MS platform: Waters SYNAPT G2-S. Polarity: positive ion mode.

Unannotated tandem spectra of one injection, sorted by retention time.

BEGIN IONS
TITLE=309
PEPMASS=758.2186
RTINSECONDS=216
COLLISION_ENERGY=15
147.0653 25
184.0727 63
221.0834 28
281.0507 100
282.0497 25
326.9616 11
341.0167 42
355.0724 11
415.0338 12
429.0854 17
END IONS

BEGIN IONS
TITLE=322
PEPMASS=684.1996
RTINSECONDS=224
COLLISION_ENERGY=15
147.0662 19
207.0332 28
221.0858 27
266.9983 33
281.0484 27
341.0173 100
342.0162 25
343.0138 23
355.0688 35
429.0872 44
END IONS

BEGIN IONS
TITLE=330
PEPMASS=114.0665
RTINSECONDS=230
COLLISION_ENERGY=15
114.0629 90
114.0674 100
114.0716 76
END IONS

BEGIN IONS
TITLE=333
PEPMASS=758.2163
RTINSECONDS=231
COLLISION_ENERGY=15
147.0652 22
184.0736 35
207.0325 22
221.0831 22
281.0508 100
282.0521 25
326.9652 16
341.0168 47
342.0181 16
415.0372 22
END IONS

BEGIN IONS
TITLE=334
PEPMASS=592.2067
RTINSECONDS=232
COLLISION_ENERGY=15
154.0869 1
184.0722 1
310.3116 1
339.2907 1
353.1548 1
450.3294 1
459.2405 1
554.2465 2
587.8572 1
592.2064 100
END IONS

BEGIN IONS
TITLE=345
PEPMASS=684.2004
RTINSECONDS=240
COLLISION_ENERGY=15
207.0318 35
221.0835 32
266.9992 22
281.0516 31
341.0170 100
342.0176 42
343.0139 29
355.0703 50
429.0866 60
430.0896 28
END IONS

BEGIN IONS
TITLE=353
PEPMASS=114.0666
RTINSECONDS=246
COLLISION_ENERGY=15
114.0697 100
END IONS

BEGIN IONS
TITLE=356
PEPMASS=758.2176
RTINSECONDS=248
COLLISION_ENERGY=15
147.0647 23
184.0729 42
207.0327 18
221.0846 30
281.0502 100
282.0532 30
283.0469 17
326.9655 16
341.0193 36
355.0677 27
END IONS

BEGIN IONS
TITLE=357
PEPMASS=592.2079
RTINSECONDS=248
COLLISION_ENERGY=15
162.9498 1
184.0710 1
254.0941 1
281.0550 1
382.8805 1
402.9279 1
444.0817 1
554.2384 1
572.4040 1
592.2076 100
END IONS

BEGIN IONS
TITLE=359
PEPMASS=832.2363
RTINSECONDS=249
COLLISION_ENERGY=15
207.0336 16
221.0842 53
281.0500 70
282.0526 18
341.0177 24
355.0690 100
356.0740 16
357.0651 20
415.0337 14
832.2439 14
END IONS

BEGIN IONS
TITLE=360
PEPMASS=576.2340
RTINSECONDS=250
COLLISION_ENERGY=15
118.0512 1
124.9988 1
135.1197 1
248.1959 1
337.1154 1
435.1992 1
445.7859 1
481.3828 1
548.2162 1
576.2329 100
END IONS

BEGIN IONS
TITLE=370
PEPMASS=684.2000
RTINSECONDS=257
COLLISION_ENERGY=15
147.0660 27
207.0324 47
221.0844 57
266.9991 32
281.0510 29
341.0172 100
342.0169 49
355.0682 37
429.0869 50
431.0811 21
END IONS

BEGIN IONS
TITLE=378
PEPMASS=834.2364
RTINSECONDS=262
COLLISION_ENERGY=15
147.0662 23
221.0848 62
266.9984 24
281.0507 73
282.0530 33
341.0135 28
355.0685 100
356.0690 87
357.0684 48
834.2388 31
END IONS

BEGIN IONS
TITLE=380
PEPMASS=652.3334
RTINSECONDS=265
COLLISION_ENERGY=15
126.0222 9
137.0461 100
138.0474 6
209.1321 14
319.2415 18
337.2514 29
462.2657 83
463.2662 25
480.2700 6
480.2802 9
END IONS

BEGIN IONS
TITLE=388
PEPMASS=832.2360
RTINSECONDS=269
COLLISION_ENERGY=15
147.0660 18
221.0837 42
222.0848 15
266.9996 33
281.0496 78
282.0512 14
341.0209 21
355.0688 100
356.0667 28
429.0863 16
END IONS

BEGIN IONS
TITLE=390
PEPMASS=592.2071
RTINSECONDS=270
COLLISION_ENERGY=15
173.0798 1
211.1148 1
363.1888 1
400.9756 2
460.2604 1
518.2251 1
542.4296 1
552.3052 1
554.2467 2
592.2065 100
END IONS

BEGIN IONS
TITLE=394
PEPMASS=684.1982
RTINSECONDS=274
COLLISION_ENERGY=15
207.0323 46
221.0843 55
266.9978 30
281.0508 32
341.0162 100
342.0167 32
355.0688 40
400.9823 23
429.0862 67
430.0831 17
END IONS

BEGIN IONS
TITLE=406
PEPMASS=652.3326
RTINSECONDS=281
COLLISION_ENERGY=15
126.0219 9
137.0457 100
138.0513 7
319.2380 11
337.2504 31
338.2573 10
462.2642 60
463.2687 21
480.2700 15
480.2782 7
END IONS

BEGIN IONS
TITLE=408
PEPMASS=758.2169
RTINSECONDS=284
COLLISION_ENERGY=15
147.0653 25
184.0731 22
207.0320 18
221.0838 28
281.0503 100
282.0508 21
326.9648 20
341.0168 48
415.0305 19
503.1030 15
END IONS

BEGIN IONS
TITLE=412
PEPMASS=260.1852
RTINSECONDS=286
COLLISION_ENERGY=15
112.0558 26
144.1026 27
160.0262 37
177.0306 42
191.0848 100
203.1148 25
206.1056 51
219.1215 24
221.1328 26
233.1342 44
END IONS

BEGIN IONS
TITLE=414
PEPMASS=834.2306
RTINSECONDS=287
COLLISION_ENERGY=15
147.0655 68
221.0830 85
266.9982 50
281.0479 100
282.0512 82
341.0160 55
355.0633 59
355.0714 99
356.0702 83
357.0656 76
END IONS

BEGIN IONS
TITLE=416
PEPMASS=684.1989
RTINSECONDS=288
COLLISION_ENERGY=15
147.0657 22
207.0324 29
221.0842 35
266.9981 33
281.0491 23
324.9852 20
341.0161 100
342.0167 30
355.0689 53
429.0862 53
END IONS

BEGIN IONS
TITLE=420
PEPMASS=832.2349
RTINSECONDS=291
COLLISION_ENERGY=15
147.0659 19
207.0322 18
221.0839 45
266.9985 30
281.0505 66
282.0482 24
341.0189 28
355.0693 100
356.0684 31
415.0330 21
END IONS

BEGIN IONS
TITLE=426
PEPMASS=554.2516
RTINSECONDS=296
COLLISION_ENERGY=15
316.1721 53
316.3051 64
411.2270 32
430.2426 26
500.2187 73
518.2251 24
536.2413 56
537.2466 23
538.2416 20
554.2519 100
END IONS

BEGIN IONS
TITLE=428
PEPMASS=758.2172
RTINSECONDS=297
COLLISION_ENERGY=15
147.0660 36
207.0330 21
221.0843 36
281.0504 100
282.0510 29
283.0498 16
341.0161 53
355.0678 16
429.0874 18
503.1060 20
END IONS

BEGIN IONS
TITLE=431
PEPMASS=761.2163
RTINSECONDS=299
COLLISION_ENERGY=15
147.0661 55
207.0342 31
221.0853 55
281.0452 30
281.0512 96
282.0520 57
283.0470 100
341.0165 37
342.0181 42
343.0135 47
END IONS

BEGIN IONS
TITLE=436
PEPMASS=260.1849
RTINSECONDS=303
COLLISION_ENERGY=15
119.0600 58
172.1125 84
176.1413 67
178.0854 100
186.0888 60
191.0876 82
202.0757 72
203.0806 74
204.1361 65
218.0948 65
END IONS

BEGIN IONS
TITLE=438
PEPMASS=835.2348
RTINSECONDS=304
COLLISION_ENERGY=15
147.0657 41
221.0834 82
266.9999 52
281.0504 87
282.0493 45
283.0459 45
355.0713 69
356.0683 52
356.0755 43
357.0683 100
END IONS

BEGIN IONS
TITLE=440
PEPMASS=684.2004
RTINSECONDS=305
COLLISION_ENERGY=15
147.0661 26
207.0316 43
221.0844 40
266.9980 34
281.0505 21
341.0170 100
342.0177 30
356.0715 16
429.0877 54
430.0891 22
END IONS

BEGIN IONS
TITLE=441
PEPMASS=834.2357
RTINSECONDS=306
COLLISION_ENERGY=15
221.0840 76
222.0838 35
266.9984 45
281.0508 100
282.0498 48
283.0494 57
355.0699 99
356.0692 77
357.0646 53
834.2339 35
END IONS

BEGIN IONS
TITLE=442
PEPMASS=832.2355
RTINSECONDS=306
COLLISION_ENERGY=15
147.0656 12
207.0310 17
221.0836 47
266.9973 22
281.0500 75
282.0497 16
341.0162 37
355.0692 100
356.0694 42
357.0670 14
END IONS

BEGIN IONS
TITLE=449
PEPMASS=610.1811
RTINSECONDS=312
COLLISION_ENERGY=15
149.0438 12
221.0831 31
265.0161 10
266.9995 61
267.9946 9
268.9958 10
281.0496 35
355.0683 100
357.0681 12
400.9835 24
END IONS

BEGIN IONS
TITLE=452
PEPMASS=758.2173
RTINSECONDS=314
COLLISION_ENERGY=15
147.0660 17
207.0318 15
221.0842 32
281.0503 100
282.0513 23
283.0491 18
341.0171 34
342.0164 13
355.0693 21
429.0867 16
END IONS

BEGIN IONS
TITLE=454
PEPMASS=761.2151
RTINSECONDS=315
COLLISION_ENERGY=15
207.0317 24
221.0856 43
281.0517 100
282.0524 74
283.0470 74
341.0146 27
341.0212 25
342.0182 37
343.0160 44
431.0860 31
END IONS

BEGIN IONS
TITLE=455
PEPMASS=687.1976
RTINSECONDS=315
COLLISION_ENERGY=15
147.0642 27
207.0303 31
209.0272 26
221.0836 32
268.9978 26
341.0154 71
342.0154 55
342.0229 40
343.0134 100
355.0675 36
END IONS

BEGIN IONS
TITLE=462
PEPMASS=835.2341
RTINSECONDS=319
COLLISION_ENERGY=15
221.0860 44
266.9994 48
281.0486 57
282.0525 63
283.0450 53
283.0511 38
355.0680 100
356.0657 40
357.0684 66
835.2356 41
END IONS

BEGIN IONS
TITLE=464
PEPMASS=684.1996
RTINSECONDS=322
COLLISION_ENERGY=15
147.0665 23
207.0316 49
221.0849 49
266.9994 29
281.0508 25
324.9874 24
341.0165 100
342.0181 41
355.0687 48
429.0884 55
END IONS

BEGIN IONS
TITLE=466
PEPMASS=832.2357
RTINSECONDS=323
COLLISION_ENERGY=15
147.0659 25
221.0839 47
266.9977 26
281.0501 83
282.0496 25
341.0167 30
355.0687 100
356.0700 38
357.0668 20
832.2318 17
END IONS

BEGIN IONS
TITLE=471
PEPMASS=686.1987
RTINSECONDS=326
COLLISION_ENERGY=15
207.0343 72
209.0303 44
221.0814 49
341.0177 87
342.0165 79
343.0148 100
356.0739 35
429.0878 48
430.0888 64
431.0839 57
END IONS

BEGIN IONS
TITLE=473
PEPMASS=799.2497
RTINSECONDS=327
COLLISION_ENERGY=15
184.0747 61
315.7545 47
333.8015 46
372.0078 59
395.2776 52
434.1965 100
581.3945 47
676.8812 47
742.3370 48
772.6580 53
END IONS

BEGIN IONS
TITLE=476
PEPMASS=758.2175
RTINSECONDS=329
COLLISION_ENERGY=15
207.0320 24
221.0846 20
281.0497 100
282.0519 23
326.9673 12
341.0174 50
342.0167 18
355.0668 18
415.0362 14
503.1070 14
END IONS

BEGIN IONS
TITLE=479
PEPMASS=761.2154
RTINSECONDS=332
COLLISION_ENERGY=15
147.0656 81
281.0474 96
281.0541 71
282.0457 59
282.0541 59
283.0479 100
341.0171 62
342.0229 53
357.0651 63
505.1050 58
END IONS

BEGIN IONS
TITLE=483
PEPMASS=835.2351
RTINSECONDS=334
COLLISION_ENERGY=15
221.0811 20
221.0864 20
281.0482 34
281.0549 31
283.0500 23
355.0684 100
355.2614 18
356.0677 59
357.0674 71
835.2365 29
END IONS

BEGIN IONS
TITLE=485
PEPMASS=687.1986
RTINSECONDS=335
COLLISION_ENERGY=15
147.0671 27
207.0324 37
222.0832 29
281.0488 48
341.0189 37
342.0165 100
343.0072 51
343.0154 81
357.0615 25
431.0847 42
END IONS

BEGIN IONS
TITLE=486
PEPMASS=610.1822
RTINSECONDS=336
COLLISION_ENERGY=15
221.0849 38
266.9995 70
267.9981 16
281.0498 26
283.0447 18
355.0721 100
356.0699 77
357.0674 47
400.9803 23
610.1816 19
END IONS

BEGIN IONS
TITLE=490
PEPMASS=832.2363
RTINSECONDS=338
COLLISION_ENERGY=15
147.0653 14
221.0846 56
266.9989 36
281.0515 61
282.0516 19
341.0171 28
355.0697 100
356.0651 21
356.0729 14
357.0641 20
END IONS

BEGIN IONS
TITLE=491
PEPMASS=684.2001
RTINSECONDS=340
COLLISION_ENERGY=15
207.0316 26
221.0845 32
222.0840 16
266.9980 26
281.0485 16
341.0164 100
342.0178 21
355.0678 36
429.0896 37
430.0862 16
END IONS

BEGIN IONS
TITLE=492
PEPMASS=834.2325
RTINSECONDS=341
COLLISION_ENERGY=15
221.0844 68
222.0858 33
266.9993 34
281.0520 75
282.0497 46
341.0164 33
355.0698 100
355.2649 29
356.0683 55
357.0687 49
END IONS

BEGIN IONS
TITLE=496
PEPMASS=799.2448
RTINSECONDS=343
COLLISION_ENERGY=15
121.0404 90
194.0440 64
277.7134 74
443.9882 74
501.7173 86
678.3489 71
697.9259 100
707.5328 79
772.6211 78
773.6512 66
END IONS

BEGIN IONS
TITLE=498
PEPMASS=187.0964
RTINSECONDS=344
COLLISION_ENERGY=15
103.0579 100
105.0690 30
114.0367 44
115.0537 27
128.0515 40
141.0715 51
144.0777 47
149.0387 38
150.0463 49
150.1274 27
END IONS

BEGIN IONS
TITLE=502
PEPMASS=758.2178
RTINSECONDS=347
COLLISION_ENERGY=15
147.0676 17
207.0322 21
221.0855 30
281.0506 100
282.0471 12
282.0561 14
326.9668 17
341.0156 36
355.0709 18
415.0316 12
END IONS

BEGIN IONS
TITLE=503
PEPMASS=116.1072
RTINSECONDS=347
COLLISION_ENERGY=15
116.1056 100
END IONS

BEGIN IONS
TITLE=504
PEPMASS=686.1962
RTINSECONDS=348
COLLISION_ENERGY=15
147.0638 61
221.0835 100
281.0497 74
324.9858 64
341.0127 77
342.0147 79
343.0170 57
355.0684 46
356.0714 77
430.0872 94
END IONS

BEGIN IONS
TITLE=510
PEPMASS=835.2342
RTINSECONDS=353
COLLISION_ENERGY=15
221.0834 29
266.9979 20
281.0524 41
282.0522 18
283.0478 25
355.0699 52
355.2617 100
356.0707 29
357.0618 21
357.0706 37
END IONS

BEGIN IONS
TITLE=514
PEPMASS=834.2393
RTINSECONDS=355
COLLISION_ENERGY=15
147.0658 36
207.0312 32
221.0835 57
266.9981 35
281.0496 76
283.0492 36
355.0682 100
355.2640 61
356.0694 65
373.2704 44
END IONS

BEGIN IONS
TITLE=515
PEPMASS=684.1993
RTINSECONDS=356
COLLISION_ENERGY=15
147.0657 23
207.0327 27
221.0838 45
266.9973 27
281.0488 17
341.0169 100
342.0169 26
343.0147 18
355.0731 24
429.0854 39
END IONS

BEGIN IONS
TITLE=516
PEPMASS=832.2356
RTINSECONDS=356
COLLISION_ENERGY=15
147.0654 20
221.0855 31
267.0009 18
281.0468 46
281.0547 28
282.0500 16
341.0147 33
355.0677 100
355.2598 33
356.0690 39
END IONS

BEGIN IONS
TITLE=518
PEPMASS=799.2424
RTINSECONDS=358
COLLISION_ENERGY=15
184.0730 65
230.7585 61
241.8075 74
294.0374 66
471.7648 65
605.2569 68
617.7816 100
686.3712 67
718.9794 69
778.5202 63
END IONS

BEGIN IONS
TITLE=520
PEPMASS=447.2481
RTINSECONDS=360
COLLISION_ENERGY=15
175.1473 39
187.1527 45
207.0354 62
213.1631 45
241.1959 59
255.2136 38
275.1059 38
287.1407 37
301.2169 57
447.2463 100
END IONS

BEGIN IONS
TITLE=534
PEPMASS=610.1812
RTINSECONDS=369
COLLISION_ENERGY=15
147.0671 24
184.0739 40
221.0825 58
266.9972 28
267.0037 28
281.0504 32
326.9688 19
355.0702 100
357.0728 31
400.9884 29
END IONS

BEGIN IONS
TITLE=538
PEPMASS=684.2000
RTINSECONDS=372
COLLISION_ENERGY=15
147.0647 22
207.0321 41
221.0839 36
266.9979 26
341.0158 100
341.0234 31
342.0201 42
343.0130 23
355.0681 34
429.0884 43
END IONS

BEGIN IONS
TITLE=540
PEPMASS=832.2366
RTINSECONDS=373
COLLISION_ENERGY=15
147.0657 17
207.0317 18
221.0811 21
221.0872 28
266.9990 26
281.0507 68
282.0484 16
355.0677 100
356.0685 28
400.9807 21
END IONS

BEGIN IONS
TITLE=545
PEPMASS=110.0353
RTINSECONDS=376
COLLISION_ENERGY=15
104.3036 100
END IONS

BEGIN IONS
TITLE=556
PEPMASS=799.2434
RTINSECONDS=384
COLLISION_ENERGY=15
426.3269 56
457.1961 56
599.7773 59
624.9715 56
644.2855 100
655.3635 69
676.1423 74
749.6188 76
774.6556 75
796.6174 88
END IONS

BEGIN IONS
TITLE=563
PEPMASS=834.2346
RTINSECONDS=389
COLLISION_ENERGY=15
221.0855 52
222.0855 28
266.9994 21
281.0508 67
282.0504 41
283.0460 30
355.0686 100
356.0664 44
357.0665 38
834.2408 24
END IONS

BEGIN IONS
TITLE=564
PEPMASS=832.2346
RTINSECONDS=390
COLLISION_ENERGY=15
147.0654 17
221.0832 60
281.0453 25
281.0502 76
282.0515 17
341.0146 19
341.0203 17
355.0697 100
356.0673 27
357.0630 26
END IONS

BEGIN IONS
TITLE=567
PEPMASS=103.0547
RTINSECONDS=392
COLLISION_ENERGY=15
103.0531 100
END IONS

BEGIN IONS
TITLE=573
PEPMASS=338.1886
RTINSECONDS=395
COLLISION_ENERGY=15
125.0166 5
126.0248 29
127.0306 4
127.0342 4
157.0657 3
170.0748 4
185.0987 100
186.1026 9
187.0919 9
338.1847 7
END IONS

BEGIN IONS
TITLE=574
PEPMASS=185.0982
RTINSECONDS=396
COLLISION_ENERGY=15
118.0639 35
125.0162 28
127.0550 32
128.0195 16
133.0209 31
143.0733 100
145.0628 14
145.0822 16
146.0605 19
185.0960 17
END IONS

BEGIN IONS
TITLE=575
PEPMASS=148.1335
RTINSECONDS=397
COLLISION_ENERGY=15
103.0575 57
104.0586 81
120.0804 68
133.0424 100
133.0493 36
148.1326 62
END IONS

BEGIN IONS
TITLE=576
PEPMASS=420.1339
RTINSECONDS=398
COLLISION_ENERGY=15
112.0762 45
129.0728 34
149.0243 100
208.0335 49
223.0547 29
290.1968 23
333.0615 72
333.0693 52
334.0654 38
335.0672 28
END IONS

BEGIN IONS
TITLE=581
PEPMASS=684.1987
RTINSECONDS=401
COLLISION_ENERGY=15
147.0658 19
207.0323 29
221.0827 43
281.0495 29
324.9890 15
341.0162 100
342.0185 34
355.0689 31
429.0906 46
431.0840 14
END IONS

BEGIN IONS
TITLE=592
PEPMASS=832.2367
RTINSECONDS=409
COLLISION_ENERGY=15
147.0652 15
184.0749 18
207.0326 14
221.0843 33
267.0002 21
281.0497 46
326.9645 16
341.0170 21
355.0689 100
356.0700 29
END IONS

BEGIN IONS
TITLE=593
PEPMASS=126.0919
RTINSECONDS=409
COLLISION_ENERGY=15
120.7551 100
126.0924 40
END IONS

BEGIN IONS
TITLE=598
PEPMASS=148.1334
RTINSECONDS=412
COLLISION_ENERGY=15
102.0913 67
109.9208 100
118.0629 50
143.1165 66
148.1322 93
END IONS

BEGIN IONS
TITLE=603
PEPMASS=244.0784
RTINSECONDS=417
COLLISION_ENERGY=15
104.1049 100
107.0718 28
134.0966 30
157.0999 36
159.1185 37
172.1279 48
174.1022 33
184.0716 29
190.1340 27
244.0790 44
END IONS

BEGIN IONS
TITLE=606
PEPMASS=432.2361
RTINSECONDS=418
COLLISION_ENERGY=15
108.0135 8
122.0273 6
124.0425 7
153.0232 6
170.0462 12
170.0514 10
256.7742 6
301.1430 100
302.1418 7
319.1564 7
END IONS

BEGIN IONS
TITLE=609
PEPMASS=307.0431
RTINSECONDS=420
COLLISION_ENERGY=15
102.0915 79
123.0782 100
124.0767 74
136.1121 85
155.1143 85
179.0625 92
233.1363 100
234.8758 72
248.1406 87
267.0046 100
END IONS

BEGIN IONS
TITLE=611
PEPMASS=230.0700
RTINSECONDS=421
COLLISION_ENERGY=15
104.1063 34
108.0111 32
145.0526 44
153.0241 37
160.0926 56
168.0565 29
188.1474 100
189.0685 31
196.9774 31
230.0706 37
END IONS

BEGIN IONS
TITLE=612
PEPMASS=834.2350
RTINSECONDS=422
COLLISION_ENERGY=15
207.0316 17
221.0809 14
223.0823 14
281.0523 35
282.0501 20
355.0690 100
356.0644 18
356.0730 14
357.0663 23
417.0310 17
END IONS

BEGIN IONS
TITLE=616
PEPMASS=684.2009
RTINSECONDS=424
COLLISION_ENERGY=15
147.0670 74
207.0310 62
221.0841 100
266.9984 78
341.0126 84
341.0204 99
342.0190 59
355.0708 64
429.0832 49
429.0921 41
END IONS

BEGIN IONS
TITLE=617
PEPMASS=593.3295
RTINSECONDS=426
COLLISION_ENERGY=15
164.0744 6
271.1405 11
285.1587 14
343.1647 53
344.1716 100
345.1737 28
345.1842 14
468.2498 15
470.2603 7
593.3294 53
END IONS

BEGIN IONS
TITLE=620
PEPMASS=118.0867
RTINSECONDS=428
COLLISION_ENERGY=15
102.9121 1
115.0430 1
118.0867 100
END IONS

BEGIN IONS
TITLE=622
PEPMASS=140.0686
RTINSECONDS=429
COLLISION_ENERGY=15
102.0564 86
128.0599 100
138.5197 100
END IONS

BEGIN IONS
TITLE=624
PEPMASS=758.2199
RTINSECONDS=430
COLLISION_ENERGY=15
147.0678 24
221.0835 27
281.0521 100
282.0497 21
283.0495 22
299.0602 20
326.9651 44
341.0155 58
342.0159 17
429.0948 25
END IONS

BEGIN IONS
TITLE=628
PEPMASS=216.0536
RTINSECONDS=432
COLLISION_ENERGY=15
112.9911 60
124.0791 100
127.9842 55
132.0813 80
140.0507 67
141.0117 65
142.0190 85
144.1039 100
172.0694 67
216.0531 91
END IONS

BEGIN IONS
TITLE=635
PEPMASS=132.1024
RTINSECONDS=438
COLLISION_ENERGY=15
127.8422 100
END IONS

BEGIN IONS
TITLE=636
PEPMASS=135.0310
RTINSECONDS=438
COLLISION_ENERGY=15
119.0337 100
120.0134 76
126.0504 30
END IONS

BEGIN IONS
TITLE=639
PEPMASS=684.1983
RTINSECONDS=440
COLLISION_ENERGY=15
221.0840 21
266.9948 21
281.0486 45
324.9844 21
341.0182 100
342.0164 36
343.0128 23
355.0671 28
429.0869 44
431.0827 25
END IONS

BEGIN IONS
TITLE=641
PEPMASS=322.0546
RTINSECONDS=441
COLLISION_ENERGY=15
118.0891 53
165.0050 40
177.1107 67
190.0091 46
190.9886 100
206.1171 40
213.1225 34
215.0849 62
250.9892 40
281.0421 35
END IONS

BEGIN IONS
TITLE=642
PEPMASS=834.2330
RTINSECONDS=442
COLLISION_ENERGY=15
221.0872 58
267.0006 84
267.9974 54
281.0482 82
355.0648 100
355.0715 58
356.0693 48
357.0684 59
535.4735 40
834.2324 45
END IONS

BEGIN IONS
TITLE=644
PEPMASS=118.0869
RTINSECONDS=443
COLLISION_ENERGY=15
100.1115 1
102.0581 1
118.0867 100
END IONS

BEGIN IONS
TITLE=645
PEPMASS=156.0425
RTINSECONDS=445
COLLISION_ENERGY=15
122.0964 100
156.0436 94
END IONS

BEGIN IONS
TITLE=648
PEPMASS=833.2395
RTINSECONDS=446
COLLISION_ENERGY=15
207.0363 20
221.0848 54
266.9998 34
281.0496 99
282.0483 14
341.0182 22
355.0693 100
356.0699 42
357.0681 33
429.0818 19
END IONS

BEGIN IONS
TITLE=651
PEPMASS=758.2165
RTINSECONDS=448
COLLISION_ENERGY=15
147.0665 43
266.9968 17
281.0507 100
282.0498 40
326.9633 19
341.0178 59
343.0113 14
355.0673 25
415.0348 13
503.1073 21
END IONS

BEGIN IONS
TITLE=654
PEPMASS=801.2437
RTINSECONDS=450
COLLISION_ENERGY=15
146.9831 92
313.9037 86
359.0653 84
425.9211 65
567.5103 86
581.9266 73
655.7042 100
665.4253 80
713.7844 86
722.3289 82
END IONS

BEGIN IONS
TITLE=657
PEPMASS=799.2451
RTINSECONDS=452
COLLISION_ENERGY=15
242.9748 100
356.0738 47
380.1936 43
566.5488 56
575.0056 47
577.6504 56
607.0843 60
613.1205 73
658.9838 57
779.4279 70
END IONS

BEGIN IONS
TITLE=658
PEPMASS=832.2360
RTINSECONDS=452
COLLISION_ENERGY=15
207.0333 24
221.0813 26
221.0880 21
266.9981 27
281.0503 78
282.0514 21
341.0189 27
355.0695 100
356.0689 25
416.0397 20
END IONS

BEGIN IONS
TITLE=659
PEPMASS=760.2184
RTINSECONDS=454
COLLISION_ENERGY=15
147.0653 20
207.0325 19
221.0834 23
281.0498 100
282.0520 30
283.0486 19
341.0176 18
343.0154 16
355.0720 17
415.0327 16
END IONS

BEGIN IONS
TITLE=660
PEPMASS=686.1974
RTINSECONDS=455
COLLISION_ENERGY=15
266.9974 38
268.9953 36
281.0509 37
341.0168 100
342.0195 74
343.0128 50
356.0677 34
430.0921 32
431.0880 34
644.3641 33
END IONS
